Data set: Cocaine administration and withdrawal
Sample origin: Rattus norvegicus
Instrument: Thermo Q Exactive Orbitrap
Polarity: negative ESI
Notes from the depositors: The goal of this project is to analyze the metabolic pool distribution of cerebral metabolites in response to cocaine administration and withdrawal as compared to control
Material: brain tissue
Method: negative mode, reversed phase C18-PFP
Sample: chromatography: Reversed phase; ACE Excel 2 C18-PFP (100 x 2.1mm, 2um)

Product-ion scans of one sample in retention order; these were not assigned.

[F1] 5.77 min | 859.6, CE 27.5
MZ 579.3 INT 100 | MZ 417.3 INT 70 | MZ 281.2 INT 69 | MZ 577.3 INT 32 | MZ 799.7 INT 30 | MZ 597.3 INT 29 | MZ 279.3 INT 25 | MZ 580.3 INT 24 | MZ 797.7 INT 23 | MZ 297.2 INT 17 | MZ 418.3 INT 14 | MZ 578.7 INT 13 | MZ 415.2 INT 12 | MZ 282.3 INT 12 | MZ 241.0 INT 11 | MZ 798.7 INT 9 | MZ 416.7 INT 9 | MZ 280.5 INT 7 | MZ 598.4 INT 7 | MZ 595.4 INT 6

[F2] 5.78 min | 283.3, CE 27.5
MZ 265.2 INT 100 | MZ 174.0 INT 53 | MZ 199.0 INT 29 | MZ 187.2 INT 25 | MZ 135.1 INT 15 | MZ 283.3 INT 12 | MZ 189.2 INT 10 | MZ 159.1 INT 10 | MZ 173.2 INT 9 | MZ 266.2 INT 9 | MZ 263.2 INT 8 | MZ 83.0 INT 7 | MZ 161.1 INT 7 | MZ 108.9 INT 7 | MZ 214.2 INT 7 | MZ 255.1 INT 5 | MZ 163.1 INT 5 | MZ 175.1 INT 5 | MZ 227.1 INT 4 | MZ 155.1 INT 4 | MZ 200.1 INT 4

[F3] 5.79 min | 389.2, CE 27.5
MZ 297.2 INT 100 | MZ 315.2 INT 85

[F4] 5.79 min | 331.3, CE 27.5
MZ 313.3 INT 100 | MZ 314.3 INT 23 | MZ 331.3 INT 5

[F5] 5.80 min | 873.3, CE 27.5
MZ 741.7 INT 100 | MZ 726.6 INT 11

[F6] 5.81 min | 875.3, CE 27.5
MZ 726.6 INT 100 | MZ 741.7 INT 73 | MZ 727.6 INT 48 | MZ 742.7 INT 44 | MZ 743.6 INT 20 | MZ 752.6 INT 12 | MZ 753.6 INT 9 | MZ 728.6 INT 4 | MZ 811.6 INT 4

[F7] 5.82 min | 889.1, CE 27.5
MZ 726.7 INT 100 | MZ 727.7 INT 27 | MZ 767.6 INT 23 | MZ 740.6 INT 22 | MZ 826.6 INT 13 | MZ 741.6 INT 9 | MZ 752.7 INT 9 | MZ 766.5 INT 5 | MZ 768.7 INT 5 | MZ 811.7 INT 5 | MZ 753.7 INT 5 | MZ 827.7 INT 4 | MZ 825.5 INT 4

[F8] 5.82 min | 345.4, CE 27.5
MZ 313.3 INT 100 | MZ 314.2 INT 22 | MZ 331.3 INT 5

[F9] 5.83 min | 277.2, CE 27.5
MZ 233.1 INT 100 | MZ 259.2 INT 24 | MZ 257.2 INT 5 | MZ 179.1 INT 4

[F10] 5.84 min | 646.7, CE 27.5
MZ 390.4 INT 100 | MZ 616.7 INT 84 | MZ 627.6 INT 70 | MZ 365.4 INT 57 | MZ 628.6 INT 39 | MZ 614.6 INT 32 | MZ 617.7 INT 32 | MZ 364.4 INT 30 | MZ 391.4 INT 24 | MZ 263.3 INT 20 | MZ 406.5 INT 18 | MZ 598.7 INT 17 | MZ 629.7 INT 14 | MZ 615.7 INT 13 | MZ 366.4 INT 12 | MZ 392.5 INT 11 | MZ 347.4 INT 11 | MZ 367.4 INT 7 | MZ 237.3 INT 5 | MZ 599.7 INT 5 | MZ 253.3 INT 5 | MZ 264.3 INT 5

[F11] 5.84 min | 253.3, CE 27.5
MZ 253.2 INT 100 | MZ 235.3 INT 30 | MZ 209.1 INT 9 | MZ 236.2 INT 5 | MZ 233.2 INT 3 | MZ 225.2 INT 2 | MZ 208.2 INT 2 | MZ 238.2 INT 2 | MZ 220.1 INT 2 | MZ 237.1 INT 2 | MZ 223.0 INT 1 | MZ 97.1 INT 1

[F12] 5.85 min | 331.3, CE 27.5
MZ 313.3 INT 100 | MZ 314.3 INT 23 | MZ 331.3 INT 5

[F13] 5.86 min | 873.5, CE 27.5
MZ 741.7 INT 100 | MZ 726.6 INT 33 | MZ 811.7 INT 5 | MZ 567.3 INT 5

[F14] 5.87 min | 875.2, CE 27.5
MZ 726.6 INT 100 | MZ 741.7 INT 78 | MZ 742.7 INT 52 | MZ 727.7 INT 51 | MZ 743.7 INT 17 | MZ 752.6 INT 12 | MZ 753.6 INT 9 | MZ 811.7 INT 5

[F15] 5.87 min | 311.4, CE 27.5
MZ 293.3 INT 100 | MZ 183.1 INT 62 | MZ 294.3 INT 28 | MZ 311.2 INT 27 | MZ 184.0 INT 9 | MZ 267.2 INT 8 | MZ 266.1 INT 8 | MZ 248.2 INT 7 | MZ 197.1 INT 7 | MZ 283.3 INT 7 | MZ 197.9 INT 6 | MZ 214.0 INT 5 | MZ 268.1 INT 4

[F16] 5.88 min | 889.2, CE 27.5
MZ 726.6 INT 100 | MZ 727.6 INT 42 | MZ 767.7 INT 34 | MZ 740.7 INT 31 | MZ 826.7 INT 20 | MZ 741.5 INT 14 | MZ 752.7 INT 12 | MZ 811.5 INT 10 | MZ 766.8 INT 9 | MZ 768.7 INT 7 | MZ 825.8 INT 7 | MZ 827.6 INT 6 | MZ 753.6 INT 4

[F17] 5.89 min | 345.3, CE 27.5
MZ 313.3 INT 100 | MZ 314.2 INT 21 | MZ 331.2 INT 5

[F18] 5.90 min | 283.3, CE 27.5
MZ 265.2 INT 100 | MZ 283.2 INT 89 | MZ 174.1 INT 58 | MZ 135.0 INT 28 | MZ 199.1 INT 25 | MZ 266.4 INT 21 | MZ 159.0 INT 18 | MZ 163.1 INT 13 | MZ 161.0 INT 10 | MZ 187.1 INT 10 | MZ 239.4 INT 8 | MZ 189.2 INT 8 | MZ 221.2 INT 8 | MZ 251.1 INT 7 | MZ 200.2 INT 6 | MZ 264.6 INT 6 | MZ 83.1 INT 6 | MZ 211.3 INT 6 | MZ 177.4 INT 5 | MZ 172.0 INT 5 | MZ 149.2 INT 4 | MZ 225.1 INT 4 | MZ 253.2 INT 4

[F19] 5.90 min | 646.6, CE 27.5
MZ 390.5 INT 100 | MZ 616.8 INT 82 | MZ 627.6 INT 74 | MZ 365.4 INT 60 | MZ 628.6 INT 40 | MZ 617.7 INT 33 | MZ 364.3 INT 31 | MZ 614.6 INT 29 | MZ 391.4 INT 27 | MZ 263.2 INT 22 | MZ 615.9 INT 19 | MZ 629.6 INT 18 | MZ 406.4 INT 17 | MZ 347.3 INT 13 | MZ 598.8 INT 13 | MZ 392.5 INT 13 | MZ 366.5 INT 12 | MZ 237.2 INT 7 | MZ 367.4 INT 6 | MZ 599.6 INT 6 | MZ 407.4 INT 6 | MZ 253.2 INT 5 | MZ 393.6 INT 4

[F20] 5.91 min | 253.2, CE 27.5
MZ 253.2 INT 100 | MZ 235.2 INT 28 | MZ 191.2 INT 3 | MZ 209.0 INT 2 | MZ 236.3 INT 2 | MZ 83.0 INT 2 | MZ 97.2 INT 1

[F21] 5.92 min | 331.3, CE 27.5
MZ 313.3 INT 100 | MZ 314.3 INT 18

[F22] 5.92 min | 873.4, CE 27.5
MZ 741.6 INT 100 | MZ 726.7 INT 12

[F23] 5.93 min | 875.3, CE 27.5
MZ 726.7 INT 100 | MZ 741.7 INT 84 | MZ 742.7 INT 47 | MZ 727.6 INT 39 | MZ 743.7 INT 20 | MZ 752.6 INT 13 | MZ 753.6 INT 6 | MZ 811.7 INT 5

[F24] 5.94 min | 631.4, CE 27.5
MZ 364.5 INT 100 | MZ 365.3 INT 95 | MZ 612.8 INT 92 | MZ 253.1 INT 87 | MZ 280.3 INT 80 | MZ 366.3 INT 65 | MZ 611.6 INT 52 | MZ 613.7 INT 41 | MZ 614.6 INT 38 | MZ 420.5 INT 35 | MZ 610.4 INT 34 | MZ 349.2 INT 34 | MZ 277.2 INT 31 | MZ 588.3 INT 28 | MZ 570.7 INT 23 | MZ 422.4 INT 23 | MZ 421.4 INT 22 | MZ 281.3 INT 21 | MZ 589.5 INT 19 | MZ 392.7 INT 18 | MZ 392.0 INT 13 | MZ 629.4 INT 13 | MZ 347.5 INT 12 | MZ 237.3 INT 11 | MZ 394.5 INT 11 | MZ 259.1 INT 10 | MZ 568.3 INT 9 | MZ 393.5 INT 9

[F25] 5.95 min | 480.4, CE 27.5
MZ 409.5 INT 100 | MZ 424.3 INT 42 | MZ 423.5 INT 7 | MZ 408.3 INT 5

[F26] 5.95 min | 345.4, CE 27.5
MZ 313.3 INT 100 | MZ 314.3 INT 25 | MZ 331.3 INT 5

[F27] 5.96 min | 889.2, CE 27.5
MZ 726.6 INT 100 | MZ 727.7 INT 33 | MZ 740.7 INT 32 | MZ 767.7 INT 25 | MZ 826.6 INT 15 | MZ 766.9 INT 12 | MZ 741.7 INT 11 | MZ 825.6 INT 8 | MZ 768.6 INT 8 | MZ 811.5 INT 8 | MZ 752.6 INT 7 | MZ 827.6 INT 6

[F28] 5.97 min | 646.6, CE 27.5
MZ 390.4 INT 100 | MZ 616.6 INT 80 | MZ 627.6 INT 78 | MZ 365.4 INT 58 | MZ 628.6 INT 40 | MZ 617.7 INT 35 | MZ 364.2 INT 35 | MZ 614.7 INT 32 | MZ 391.4 INT 31 | MZ 263.3 INT 26 | MZ 406.4 INT 22 | MZ 615.8 INT 21 | MZ 629.6 INT 16 | MZ 366.4 INT 14 | MZ 598.7 INT 13 | MZ 392.5 INT 12 | MZ 347.3 INT 12 | MZ 367.4 INT 7 | MZ 407.5 INT 7 | MZ 599.6 INT 6 | MZ 237.3 INT 6 | MZ 253.1 INT 5 | MZ 408.6 INT 4

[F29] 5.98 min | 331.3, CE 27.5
MZ 313.3 INT 100 | MZ 314.3 INT 21 | MZ 331.3 INT 5

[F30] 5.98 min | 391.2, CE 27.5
MZ 299.2 INT 100 | MZ 317.2 INT 43
